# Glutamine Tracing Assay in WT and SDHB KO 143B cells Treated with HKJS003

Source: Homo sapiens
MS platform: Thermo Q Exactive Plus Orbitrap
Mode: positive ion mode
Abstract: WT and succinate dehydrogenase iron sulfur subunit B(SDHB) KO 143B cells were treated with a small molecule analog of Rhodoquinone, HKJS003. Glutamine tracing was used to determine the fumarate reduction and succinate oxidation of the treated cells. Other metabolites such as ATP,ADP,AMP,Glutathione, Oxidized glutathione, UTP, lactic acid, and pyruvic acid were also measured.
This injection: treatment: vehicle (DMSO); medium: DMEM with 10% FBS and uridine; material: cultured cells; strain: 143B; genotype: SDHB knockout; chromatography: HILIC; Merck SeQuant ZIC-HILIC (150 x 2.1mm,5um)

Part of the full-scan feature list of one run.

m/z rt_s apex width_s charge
202.108 375 3.2e4 25 -
178.159 375 2.4e4 9 -
152.057 376 1.2e5 6 -
192.125 376 9.3e4 17 -
238.012 376 8.3e4 23 -
105.045 376 7.6e4 20 -
212.033 376 7.5e4 23 -
333.300 376 6.1e4 55 -
294.181 376 4.7e4 17 -
158.027 376 4.6e4 22 -
367.144 376 3.1e4 13 -
74.091 376 2.7e4 20 -
156.991 378 2.9e5 62 -
182.048 378 2.1e5 16 -
124.041 378 7.7e4 43 -
146.027 378 6.4e4 26 -
226.012 378 6.0e4 12 -
168.946 378 5.9e4 17 -
234.918 378 5.1e4 16 -
283.130 378 4.3e4 20 -
120.066 378 3.6e4 33 -
215.077 378 2.8e4 20 -
236.149 378 2.7e4 6 -
204.134 379 4.2e5 14 1
204.123 379 3.5e5 6 -
194.048 379 3.1e5 23 -
154.990 379 1.2e5 6 -
226.108 379 7.1e4 9 -
171.138 379 5.7e4 52 -
194.067 379 3.9e4 12 -
198.017 379 3.8e4 26 -
152.071 379 3.7e4 13 -
97.992 379 3.5e4 49 -
137.065 379 3.0e4 10 -
264.125 379 2.9e4 17 -
161.096 379 2.7e4 13 -
163.123 379 2.6e4 12 -
166.098 379 2.5e4 17 -
116.127 379 2.4e4 17 -
187.108 381 3.2e5 25 1
193.122 381 1.2e5 22 -
188.105 381 8.4e4 20 -
78.956 381 5.4e4 33 -
560.471 381 5.1e4 49 -
658.510 381 3.7e4 29 -
199.133 381 2.9e4 14 -
160.097 381 2.6e4 7 -
343.131 381 2.5e4 14 -
341.182 382 7.4e4 20 -
220.041 382 5.6e4 9 -
217.068 382 4.7e4 12 -
154.134 382 4.3e4 29 -
308.091 382 3.6e4 30 -
115.095 382 3.1e4 28 -
288.228 384 1.3e5 16 -
221.075 384 1.0e5 14 -
267.158 384 9.1e4 17 -
186.076 384 7.7e4 36 -
216.049 384 7.3e4 13 -
388.342 384 6.2e4 61 -
267.059 384 5.1e4 14 -
268.014 384 5.1e4 14 -
261.145 384 4.8e4 26 -
232.170 384 3.9e4 28 -
137.107 384 2.8e4 13 -
228.196 384 2.8e4 26 -
400.888 384 2.6e4 12 -
126.078 384 2.6e4 19 -
142.134 384 2.4e4 20 -
202.043 385 1.7e5 20 -
174.039 385 1.1e5 14 -
257.074 385 1.1e5 12 -
113.060 385 3.8e4 35 -
162.113 385 3.8e4 17 -
237.185 385 3.2e4 14 -
365.207 385 3.1e4 23 -
259.190 385 2.9e4 12 -
170.129 385 2.8e4 17 -
165.102 385 2.5e4 10 -
222.108 386 1.5e5 20 -
194.103 386 8.9e4 19 -
198.124 386 8.6e4 13 -
126.055 386 5.4e4 26 -
175.023 386 5.3e4 9 -
146.154 386 5.3e4 39 -
164.930 386 5.1e4 36 -
250.180 386 4.1e4 10 -
154.098 386 3.8e4 49 -
168.066 386 3.7e4 36 -
382.877 386 2.7e4 16 -
258.072 388 2.3e5 13 -
127.050 388 1.7e5 19 -
260.053 388 1.0e5 16 -
203.077 388 7.5e4 14 -
274.045 388 7.3e4 14 -
396.196 388 5.8e4 14 -
222.097 388 4.9e4 36 -
327.166 388 3.9e4 9 -
398.173 388 3.9e4 23 -
164.107 388 3.7e4 19 -
204.087 389 1.3e5 35 -
222.116 389 1.3e5 19 -
320.143 389 1.2e5 16 -
227.114 389 8.7e4 32 -
245.076 389 7.3e4 14 -
314.065 389 6.7e4 12 -
103.087 389 6.6e4 27 -
315.172 389 6.4e4 17 -
263.134 389 6.3e4 19 -
222.135 389 5.0e4 17 -
143.118 389 4.7e4 42 -
123.081 389 4.7e4 9 -
83.086 389 4.2e4 42 -
273.048 389 3.6e4 9 -
395.120 389 2.7e4 12 -
129.103 391 3.2e5 22 -
124.087 391 3.2e5 69 -
84.081 391 2.8e5 22 -
72.079 391 1.7e5 12 -
301.111 391 1.7e5 16 -
194.085 391 1.7e5 35 -
140.068 391 1.6e5 16 -
374.213 391 1.1e5 13 -
760.585 391 1.0e5 19 1
373.138 391 9.5e4 16 -
313.067 391 9.2e4 13 -
786.601 391 6.4e4 14 -
212.085 391 6.0e4 12 -
72.075 391 4.7e4 10 -
747.609 391 3.8e4 13 -
163.098 391 3.5e4 17 -
72.083 392 2.0e5 10 -
298.161 392 1.5e5 14 -
196.064 392 1.1e5 14 -
166.072 392 9.2e4 16 -
163.047 392 9.0e4 14 -
72.084 392 8.3e4 12 -
356.218 392 7.7e4 13 -
341.104 392 7.6e4 14 -
257.057 392 6.2e4 17 -
223.132 392 5.8e4 17 -
176.092 392 5.0e4 16 -
258.054 392 4.8e4 6 -
160.133 392 4.8e4 17 -
188.054 392 4.6e4 14 -
240.109 392 4.6e4 9 -
283.175 392 4.4e4 35 -
658.510 392 3.9e4 10 -
262.091 392 3.4e4 9 -
127.123 392 3.2e4 12 -
217.118 394 1.5e5 20 -
270.145 394 1.1e5 12 -
105.045 394 1.0e5 14 -
291.085 394 1.0e5 13 -
74.095 394 8.8e4 27 -
256.059 394 8.7e4 22 -
293.080 394 6.7e4 7 -
315.062 394 6.0e4 9 -
178.024 394 5.9e4 20 -
247.028 394 5.1e4 16 -
221.092 394 4.8e4 17 -
297.243 394 4.5e4 42 -
500.297 394 4.3e4 12 -
314.139 394 3.9e4 7 -
152.107 394 3.9e4 10 -
251.981 394 3.9e4 10 -
251.201 394 3.7e4 41 -
220.118 394 3.7e4 13 -
160.110 394 3.3e4 6 -
120.078 395 4.1e5 4 -
257.124 395 1.3e5 19 -
418.178 395 7.1e4 13 -
214.099 395 7.0e4 32 -
170.096 395 6.7e4 56 -
172.170 395 6.1e4 58 -
141.051 395 4.5e4 7 -
158.118 397 1.4e5 26 -
307.085 397 7.5e4 9 -
393.206 397 6.3e4 58 -
134.081 397 4.1e4 42 -
168.069 397 3.5e4 25 -
152.057 398 2.5e5 14 -
284.099 398 2.1e5 14 -
158.165 398 5.4e4 49 -
119.075 399 4.6e5 6 -
322.055 399 2.4e5 16 -
75.094 399 7.8e4 45 -
113.035 399 5.2e4 14 -
220.925 399 4.5e4 43 -
337.144 399 4.4e4 51 -
319.055 399 4.1e4 17 -
97.040 399 3.0e4 12 -
260.197 401 1.7e5 39 -
123.091 401 1.2e5 9 -
193.095 401 7.7e4 40 -
167.016 401 5.3e4 51 -
166.065 401 5.0e4 9 -
155.082 401 4.7e4 9 -
161.038 401 4.0e4 10 -
156.102 402 3.9e5 11 -
